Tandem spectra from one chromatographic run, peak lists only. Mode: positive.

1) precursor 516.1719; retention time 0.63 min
pic 138.0554 / 3
pic 138.0917 / 3
pic 154.0500 / 43
pic 155.0551 / 4
pic 166.0850 / 3
pic 179.0701 / 7
pic 180.0652 / 6
pic 210.0763 / 14
pic 228.0864 / 100
pic 229.0913 / 13

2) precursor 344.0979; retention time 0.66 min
pic 105.0020 / 4
pic 114.0075 / 10
pic 119.0187 / 3
pic 126.0073 / 6
pic 128.0237 / 5
pic 131.0004 / 5
pic 140.0047 / 28
pic 145.0160 / 3
pic 149.0096 / 3
pic 154.0201 / 19
pic 154.0508 / 12
pic 163.0076 / 6
pic 166.0834 / 3
pic 168.0185 / 15
pic 182.0337 / 22
pic 185.0421 / 100
pic 190.9869 / 4
pic 208.9961 / 4
pic 210.0774 / 4
pic 228.0866 / 11
pic 238.0730 / 4
pic 344.0986 / 8

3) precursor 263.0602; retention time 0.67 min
pic 91.0062 / 9
pic 95.9971 / 15
pic 100.0104 / 15
pic 105.0028 / 37
pic 107.9957 / 7
pic 114.0072 / 100
pic 117.0039 / 18
pic 126.0082 / 29
pic 127.0136 / 13
pic 128.0235 / 17
pic 128.9882 / 7
pic 131.0013 / 21
pic 140.0047 / 64
pic 144.9790 / 8
pic 145.0144 / 8
pic 149.0101 / 14
pic 154.0201 / 25
pic 158.9957 / 26
pic 163.0069 / 9
pic 168.0187 / 17
pic 172.9761 / 26
pic 177.0070 / 16
pic 182.0335 / 28
pic 190.9858 / 20
pic 201.0074 / 7
pic 208.9961 / 17
pic 219.0182 / 17
pic 237.0276 / 9

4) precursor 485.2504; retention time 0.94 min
pic 144.0808 / 4
pic 146.0599 / 13
pic 159.0916 / 5
pic 188.0708 / 100
pic 189.0741 / 15
pic 205.0975 / 23
pic 206.1005 / 3

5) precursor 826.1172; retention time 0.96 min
pic 188.0706 / 29
pic 189.0744 / 6
pic 203.0526 / 6
pic 205.0966 / 13
pic 622.0293 / 100
pic 623.0325 / 16

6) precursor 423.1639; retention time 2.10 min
pic 145.0282 / 18
pic 150.0927 / 5
pic 167.1186 / 4
pic 177.0544 / 100
pic 224.0225 / 3
pic 248.1259 / 4
pic 343.1649 / 15
pic 423.1628 / 18

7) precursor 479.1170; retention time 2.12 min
pic 163.0408 / 6
pic 164.0433 / 1
pic 185.0179 / 2
pic 261.0352 / 1
pic 317.0869 / 13
pic 318.0902 / 1
pic 389.0826 / 2
pic 479.1163 / 100

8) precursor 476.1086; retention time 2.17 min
pic 158.9959 / 4
pic 163.0390 / 100
pic 164.0432 / 10
pic 185.0198 / 7
pic 243.0170 / 3
pic 266.0528 / 6
pic 293.0490 / 7
pic 302.0580 / 6
pic 317.0856 / 20
pic 325.0905 / 5
pic 329.0612 / 9
pic 338.0692 / 7
pic 389.0833 / 5
pic 423.0616 / 3

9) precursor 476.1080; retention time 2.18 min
pic 163.0396 / 100
pic 164.0425 / 11
pic 185.0232 / 8
pic 266.0562 / 3
pic 293.0488 / 4
pic 317.0851 / 22
pic 325.0923 / 3
pic 338.0655 / 4
pic 431.0872 / 4

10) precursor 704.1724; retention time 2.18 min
pic 163.0414 / 8
pic 248.0471 / 5
pic 257.0465 / 7
pic 266.0542 / 4
pic 293.0499 / 5
pic 302.0506 / 5
pic 303.0491 / 4
pic 314.0690 / 8
pic 329.0668 / 13
pic 338.0651 / 23
pic 350.0792 / 7
pic 386.0818 / 4
pic 395.0954 / 7
pic 423.0597 / 5
pic 431.0907 / 37
pic 465.0662 / 4
pic 476.1078 / 100
pic 477.1125 / 16
pic 478.1053 / 5
pic 479.1218 / 5
pic 495.0855 / 9
pic 496.0966 / 4
pic 513.0891 / 8
pic 644.0130 / 5

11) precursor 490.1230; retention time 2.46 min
pic 163.0392 / 100
pic 164.0442 / 11
pic 185.0203 / 14
pic 201.0067 / 4
pic 272.0447 / 5
pic 273.0651 / 3
pic 325.0920 / 3
pic 331.1005 / 27
pic 345.0739 / 5

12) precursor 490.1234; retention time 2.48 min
pic 163.0387 / 100
pic 164.0426 / 10
pic 185.0214 / 12
pic 219.0172 / 5
pic 331.1015 / 25
pic 345.0742 / 3
pic 347.0728 / 4

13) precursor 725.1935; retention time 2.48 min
pic 163.0377 / 11
pic 264.0493 / 5
pic 328.0855 / 3
pic 336.0744 / 10
pic 345.0732 / 13
pic 409.1003 / 3
pic 417.0932 / 3
pic 438.0968 / 3
pic 490.1239 / 100
pic 491.1276 / 18
pic 492.1308 / 4
pic 493.1372 / 3
pic 494.1408 / 3
pic 527.1107 / 3

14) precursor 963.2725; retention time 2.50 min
pic 490.1245 / 12
pic 493.1317 / 100
pic 494.1352 / 25
pic 495.1395 / 4

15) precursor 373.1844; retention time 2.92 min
pic 145.0287 / 5
pic 177.0549 / 13
pic 373.1854 / 100

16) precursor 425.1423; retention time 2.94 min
pic 177.0564 / 16
pic 309.0635 / 4
pic 425.1418 / 100

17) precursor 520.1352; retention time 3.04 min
pic 85.0282 / 4
pic 153.0523 / 7
pic 193.0502 / 100
pic 194.0529 / 9
pic 215.0326 / 43
pic 216.0341 / 4
pic 219.0179 / 5
pic 233.0466 / 4
pic 242.0453 / 4
pic 270.0587 / 7
pic 279.0598 / 3
pic 291.0197 / 4
pic 331.0996 / 54
pic 332.1013 / 6
pic 335.0480 / 4
pic 377.0838 / 7
pic 411.0623 / 4

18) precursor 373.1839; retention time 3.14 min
pic 371.1678 / 11
pic 373.1833 / 100

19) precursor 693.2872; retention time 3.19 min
pic 160.0755 / 8
pic 165.0522 / 7
pic 205.1356 / 4
pic 206.0806 / 5
pic 289.0846 / 5
pic 345.1144 / 9
pic 346.1219 / 5
pic 371.1671 / 12
pic 373.1769 / 6
pic 375.2026 / 6
pic 386.1428 / 13
pic 531.2369 / 10
pic 532.2333 / 6
pic 693.2866 / 100

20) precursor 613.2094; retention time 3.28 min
pic 127.0399 / 2
pic 145.0504 / 1
pic 163.0396 / 2
pic 289.1024 / 3
pic 353.0667 / 1
pic 395.0799 / 1
pic 407.0703 / 1
pic 451.1585 / 41
pic 452.1615 / 10
pic 453.1629 / 2
pic 509.1339 / 1
pic 613.2097 / 100

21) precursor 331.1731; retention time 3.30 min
pic 135.1153 / 4
pic 149.0594 / 10
pic 158.9952 / 6
pic 174.0715 / 4
pic 189.0897 / 3
pic 266.1778 / 5
pic 284.1844 / 14
pic 331.1731 / 100

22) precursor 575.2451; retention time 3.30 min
pic 87.0549 / 8
pic 127.0416 / 11
pic 133.0611 / 50
pic 161.0595 / 12
pic 177.0540 / 17
pic 187.1077 / 17
pic 189.0522 / 10
pic 189.0914 / 50
pic 191.0700 / 29
pic 203.1066 / 97
pic 204.1120 / 11
pic 207.1018 / 55
pic 209.0836 / 14
pic 223.0952 / 8
pic 231.1019 / 100
pic 232.1046 / 18
pic 245.1171 / 41
pic 249.1156 / 28
pic 250.1215 / 7
pic 255.1034 / 7
pic 263.1294 / 64
pic 264.1323 / 7
pic 273.1154 / 7
pic 331.1722 / 11
pic 393.1563 / 16
pic 395.1793 / 15
pic 413.1879 / 9
pic 572.2754 / 15

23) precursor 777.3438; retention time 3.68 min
pic 58.0678 / 1
pic 160.0759 / 4
pic 189.0918 / 1
pic 202.0875 / 1
pic 205.1340 / 8
pic 206.1376 / 1
pic 207.1015 / 2
pic 231.1021 / 7
pic 232.1049 / 1
pic 243.1022 / 2
pic 249.1111 / 1
pic 257.1180 / 1
pic 322.1314 / 1
pic 366.1701 / 1
pic 372.1611 / 1
pic 390.1704 / 5
pic 391.1749 / 1
pic 432.1819 / 1
pic 516.2023 / 1
pic 534.2141 / 2
pic 535.2145 / 1
pic 552.2227 / 2
pic 553.2256 / 1
pic 570.2324 / 1
pic 615.2916 / 15
pic 616.2943 / 6
pic 617.2982 / 1
pic 777.3438 / 100

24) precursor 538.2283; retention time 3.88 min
pic 128.0687 / 6
pic 133.1002 / 6
pic 177.0554 / 20
pic 189.0568 / 14
pic 203.0688 / 5
pic 214.1070 / 15
pic 217.1573 / 6
pic 232.1163 / 24
pic 242.1012 / 100
pic 243.1030 / 16
pic 260.1134 / 59
pic 261.1125 / 14
pic 278.1294 / 9
pic 376.1747 / 8
pic 502.2061 / 61
pic 503.2115 / 11
pic 520.2176 / 9
pic 521.2119 / 6
pic 538.2256 / 10

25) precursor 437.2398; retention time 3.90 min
pic 112.0798 / 5
pic 116.0711 / 4
pic 130.0848 / 12
pic 133.1001 / 3
pic 147.0440 / 19
pic 149.0585 / 4
pic 153.0190 / 35
pic 158.0931 / 7
pic 163.0389 / 17
pic 175.1189 / 12
pic 191.0727 / 6
pic 203.1066 / 37
pic 204.1096 / 5
pic 221.1184 / 5
pic 245.1168 / 10
pic 273.0757 / 100
pic 274.0790 / 15
pic 275.0815 / 3
pic 402.1983 / 4
pic 437.2379 / 38

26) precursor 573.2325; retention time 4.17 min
pic 103.0553 / 5
pic 127.0385 / 5
pic 131.0493 / 100
pic 132.0527 / 11
pic 163.0410 / 4
pic 163.0764 / 36
pic 164.0796 / 8
pic 189.0562 / 5
pic 189.0913 / 12
pic 203.1052 / 3
pic 207.0664 / 3
pic 207.1022 / 3
pic 231.1005 / 35
pic 232.1037 / 5
pic 243.0985 / 5
pic 249.1105 / 3
pic 571.2706 / 4

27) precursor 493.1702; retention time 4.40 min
pic 127.0407 / 3
pic 145.0286 / 26
pic 146.0315 / 4
pic 149.0579 / 5
pic 163.0407 / 5
pic 177.0553 / 100
pic 178.0588 / 12
pic 193.0484 / 12
pic 275.1295 / 6
pic 311.1307 / 5
pic 313.1037 / 13
pic 333.1316 / 7
pic 334.1348 / 4
pic 347.0760 / 4
pic 353.1403 / 4
pic 373.1230 / 4
pic 403.1324 / 4
pic 433.1429 / 5
pic 434.1501 / 4
pic 476.1604 / 5
pic 493.1671 / 64

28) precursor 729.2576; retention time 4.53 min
pic 103.0384 / 5
pic 127.0386 / 21
pic 145.0495 / 8
pic 177.0556 / 12
pic 187.0568 / 8
pic 189.0547 / 65
pic 190.0586 / 9
pic 217.0849 / 5
pic 231.1023 / 8
pic 243.1025 / 39
pic 244.1048 / 10
pic 259.0959 / 32
pic 261.1122 / 100
pic 262.1158 / 22
pic 271.0786 / 7
pic 273.0721 / 9
pic 279.1248 / 7
pic 287.0871 / 7
pic 652.1688 / 5

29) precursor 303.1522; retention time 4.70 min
pic 131.0488 / 4
pic 183.0788 / 3
pic 189.0538 / 13
pic 190.0576 / 3
pic 191.0747 / 3
pic 194.1183 / 3
pic 197.0724 / 2
pic 198.0659 / 3
pic 207.0914 / 3
pic 212.0974 / 3
pic 213.1062 / 3
pic 215.0849 / 2
pic 218.0989 / 4
pic 240.1117 / 2
pic 243.0996 / 4
pic 250.1028 / 8
pic 253.1087 / 2
pic 256.1031 / 17
pic 265.1077 / 28
pic 274.1462 / 3
pic 279.1409 / 3
pic 280.1492 / 3
pic 285.1407 / 2
pic 288.1483 / 16
pic 289.1560 / 4
pic 294.1471 / 39
pic 301.1063 / 6
pic 303.1531 / 100

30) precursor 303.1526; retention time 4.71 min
pic 178.0816 / 2
pic 186.0852 / 3
pic 189.0552 / 10
pic 191.0767 / 4
pic 197.0772 / 4
pic 198.0643 / 3
pic 200.0857 / 3
pic 211.0882 / 3
pic 212.1001 / 3
pic 218.1060 / 3
pic 219.0920 / 3
pic 225.1078 / 2
pic 226.0959 / 3
pic 227.1058 / 3
pic 240.1140 / 2
pic 243.1011 / 5
pic 250.1031 / 9
pic 256.1018 / 16
pic 265.1082 / 32
pic 279.1411 / 3
pic 280.1477 / 3
pic 285.1393 / 2
pic 288.1468 / 16
pic 289.1551 / 4
pic 294.1473 / 39
pic 295.1484 / 2
pic 301.1042 / 4
pic 303.1525 / 100

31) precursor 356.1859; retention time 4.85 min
pic 93.0705 / 4
pic 107.0860 / 9
pic 119.0490 / 3
pic 121.1033 / 6
pic 126.0907 / 4
pic 127.0987 / 5
pic 135.1183 / 18
pic 136.1213 / 6
pic 152.1429 / 17
pic 163.0389 / 100
pic 164.0410 / 6
pic 310.2015 / 3
pic 314.1763 / 6
pic 356.1853 / 19

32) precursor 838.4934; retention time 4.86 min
pic 211.1430 / 1
pic 389.1230 / 3
pic 541.3035 / 1
pic 683.3846 / 1
pic 708.3865 / 1
pic 725.4091 / 2
pic 726.4077 / 2
pic 793.4623 / 1
pic 794.4671 / 1
pic 810.5036 / 3
pic 811.4983 / 1
pic 820.4849 / 1
pic 821.4767 / 3
pic 822.4683 / 2
pic 838.4929 / 100

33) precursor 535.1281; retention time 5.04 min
pic 107.0848 / 4
pic 135.1180 / 17
pic 153.1279 / 24
pic 193.0496 / 4
pic 203.0343 / 100
pic 204.0388 / 8
pic 215.0341 / 19
pic 237.1068 / 3
pic 361.0914 / 4
pic 389.0917 / 12
pic 404.1093 / 3
pic 419.1339 / 26
pic 420.1372 / 5
pic 465.0745 / 4

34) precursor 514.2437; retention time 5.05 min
pic 93.0710 / 7
pic 99.0432 / 5
pic 107.0831 / 6
pic 143.0306 / 10
pic 153.1295 / 22
pic 154.1310 / 5
pic 160.0959 / 46
pic 161.1002 / 7
pic 163.0396 / 33
pic 185.0190 / 7
pic 187.0564 / 8
pic 203.0357 / 100
pic 204.0345 / 8
pic 215.0347 / 13
pic 301.1071 / 9
pic 313.2219 / 11
pic 337.1407 / 16
pic 355.1744 / 40
pic 356.1808 / 12
pic 389.0839 / 16
pic 404.1126 / 5
pic 409.1591 / 20
pic 410.1686 / 7
pic 419.1353 / 20
pic 427.1685 / 7

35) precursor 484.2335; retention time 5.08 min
pic 84.0822 / 32
pic 130.0862 / 100
pic 203.0344 / 12
pic 207.0653 / 5
pic 243.1053 / 8
pic 301.1021 / 8
pic 481.7339 / 7
pic 484.2340 / 12

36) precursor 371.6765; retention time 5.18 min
pic 131.0500 / 15
pic 132.0535 / 4
pic 138.0935 / 3
pic 154.0503 / 6
pic 159.0425 / 15
pic 173.0597 / 13
pic 175.0389 / 20
pic 177.0482 / 4
pic 185.0614 / 4
pic 187.0390 / 11
pic 187.0777 / 6
pic 189.0554 / 100
pic 190.0596 / 13
pic 201.0564 / 24
pic 203.0321 / 6
pic 210.0783 / 7
pic 215.0719 / 4
pic 216.0715 / 3
pic 228.0860 / 26
pic 243.1020 / 70
pic 244.1019 / 15
pic 245.1064 / 5
pic 335.6654 / 5
pic 340.6597 / 5
pic 349.6703 / 6
pic 371.6764 / 4

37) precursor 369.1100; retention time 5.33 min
pic 131.0496 / 20
pic 159.0443 / 6
pic 173.0592 / 26
pic 175.0385 / 16
pic 187.0392 / 20
pic 189.0547 / 99
pic 190.0586 / 16
pic 201.0540 / 25
pic 202.0595 / 6
pic 203.0713 / 6
pic 212.0813 / 5
pic 215.0743 / 6
pic 228.0759 / 5
pic 243.1012 / 100
pic 244.1034 / 14
pic 343.0818 / 10

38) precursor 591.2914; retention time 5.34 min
pic 121.0659 / 3
pic 188.0562 / 13
pic 206.0811 / 23
pic 208.0960 / 11
pic 262.1073 / 5
pic 264.1220 / 3
pic 280.1185 / 58
pic 281.1220 / 10
pic 282.1336 / 29
pic 283.0965 / 5
pic 283.1366 / 4
pic 310.1661 / 20
pic 312.1803 / 4
pic 329.1366 / 100
pic 330.1395 / 18
pic 331.1180 / 5
pic 366.2303 / 4
pic 404.2445 / 9
pic 406.2561 / 3
pic 416.2428 / 6
pic 591.2918 / 54

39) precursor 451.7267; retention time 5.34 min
pic 195.0867 / 5
pic 228.0859 / 10
pic 248.0420 / 5
pic 281.1419 / 5
pic 283.0968 / 5
pic 296.1360 / 9
pic 335.0839 / 7
pic 337.0738 / 5
pic 345.6680 / 19
pic 346.1687 / 7
pic 352.6765 / 14
pic 353.1782 / 9
pic 381.1825 / 6
pic 388.2003 / 6
pic 402.2054 / 14
pic 402.7126 / 7
pic 437.7339 / 18
pic 438.2293 / 6
pic 438.7306 / 8
pic 451.7272 / 100

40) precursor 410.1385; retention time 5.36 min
pic 177.0496 / 5
pic 189.0547 / 5
pic 237.0589 / 4
pic 245.0661 / 3
pic 246.0553 / 4
pic 254.0702 / 17
pic 255.0612 / 4
pic 263.0755 / 14
pic 280.0863 / 100
pic 281.0888 / 7
pic 289.0912 / 40
pic 290.0935 / 3
pic 335.0796 / 4

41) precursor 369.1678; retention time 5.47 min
pic 153.0221 / 3
pic 283.0911 / 3
pic 297.0760 / 5
pic 298.0851 / 3
pic 311.0915 / 8
pic 312.0981 / 22
pic 315.0841 / 11
pic 327.0878 / 27
pic 328.0750 / 4
pic 329.1042 / 35
pic 339.0838 / 20
pic 340.0946 / 23
pic 341.0642 / 4
pic 341.1005 / 11
pic 343.0819 / 100
pic 344.0827 / 5
pic 357.0975 / 44
pic 358.1073 / 18
pic 369.1681 / 85

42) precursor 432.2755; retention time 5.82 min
pic 138.0546 / 3
pic 138.0923 / 5
pic 154.0502 / 63
pic 164.0722 / 5
pic 180.0650 / 9
pic 210.0764 / 18
pic 228.0872 / 100
pic 229.0905 / 10
pic 403.1032 / 9

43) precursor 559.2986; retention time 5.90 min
pic 145.0278 / 13
pic 177.0547 / 100
pic 178.0575 / 11
pic 248.1290 / 33
pic 249.1305 / 6
pic 312.1806 / 3
pic 365.2405 / 4
pic 383.2556 / 22
pic 384.2547 / 4
pic 531.3061 / 11
pic 532.3063 / 4
pic 557.2869 / 4
pic 559.3000 / 31

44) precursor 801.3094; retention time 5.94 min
pic 369.1676 / 100
pic 370.1709 / 23
pic 371.1733 / 3
pic 455.1315 / 12

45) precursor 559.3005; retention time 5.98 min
pic 145.0283 / 12
pic 177.0550 / 100
pic 178.0573 / 11
pic 248.1283 / 60
pic 249.1318 / 8
pic 297.0544 / 6
pic 299.0546 / 3
pic 312.1797 / 19
pic 383.2535 / 14
pic 384.2579 / 4
pic 531.3082 / 7
pic 559.3000 / 42

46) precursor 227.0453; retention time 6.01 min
pic 128.0495 / 39
pic 129.0458 / 8
pic 138.0346 / 4
pic 146.0585 / 4
pic 155.0601 / 100
pic 156.0624 / 7
pic 158.0402 / 22
pic 165.0480 / 4
pic 173.0276 / 9
pic 176.0491 / 4
pic 185.0532 / 3

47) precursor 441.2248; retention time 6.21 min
pic 93.0714 / 10
pic 98.9849 / 20
pic 107.0476 / 3
pic 107.0851 / 17
pic 127.0157 / 15
pic 135.1178 / 33
pic 136.1203 / 4
pic 148.9973 / 100
pic 163.0386 / 58
pic 164.0435 / 5
pic 167.0062 / 3
pic 175.0398 / 12
pic 175.1098 / 3
pic 181.0627 / 5
pic 185.0218 / 7
pic 216.0506 / 4
pic 248.0428 / 4
pic 283.1075 / 10
pic 297.1486 / 4
pic 319.1308 / 43
pic 320.1339 / 3
pic 337.1406 / 30
pic 441.2275 / 6

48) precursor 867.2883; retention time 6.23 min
pic 148.9966 / 11
pic 319.1301 / 10
pic 445.1384 / 100
pic 446.1435 / 32
pic 447.1443 / 3
pic 529.2834 / 3

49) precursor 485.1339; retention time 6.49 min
pic 107.0468 / 7
pic 108.0551 / 6
pic 135.1164 / 4
pic 148.9977 / 100
pic 167.0078 / 4
pic 176.1176 / 6
pic 189.0554 / 24
pic 215.0444 / 23
pic 216.0522 / 10
pic 225.0168 / 4
pic 229.0596 / 6
pic 245.1180 / 12
pic 248.0421 / 26
pic 283.1078 / 18
pic 284.1148 / 27
pic 285.1183 / 4
pic 316.1041 / 6
pic 359.1259 / 7
pic 377.1355 / 10
pic 485.1336 / 31

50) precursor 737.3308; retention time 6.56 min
pic 193.0503 / 9
pic 221.1510 / 7
pic 222.1595 / 10
pic 337.1420 / 47
pic 338.1391 / 7
pic 351.1538 / 7
pic 352.1705 / 7
pic 423.1782 / 100
pic 424.1794 / 36

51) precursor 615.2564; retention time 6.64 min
pic 127.0383 / 2
pic 133.1006 / 6
pic 137.0952 / 7
pic 157.1606 / 7
pic 191.1441 / 14
pic 267.0605 / 3
pic 283.0947 / 78
pic 284.0974 / 8
pic 301.1053 / 21
pic 349.1412 / 4
pic 355.1493 / 2
pic 462.1276 / 35
pic 463.1348 / 28
pic 464.1364 / 7
pic 483.2068 / 3
pic 615.2570 / 100

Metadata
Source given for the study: food metagenome
MS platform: maXis
Preparation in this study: Standard ethanol extraction of food; C18 reversed-phase UHPLC, Bruker maXis Impact QTOF, positive polarity LC-MS/MS.
This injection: material: Grapefruit_peel; method: C18 UHPLC, positive mode, maXis Impact; extract: ethanol
Data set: GFOP - Food - plate26 fruit/veg mixed
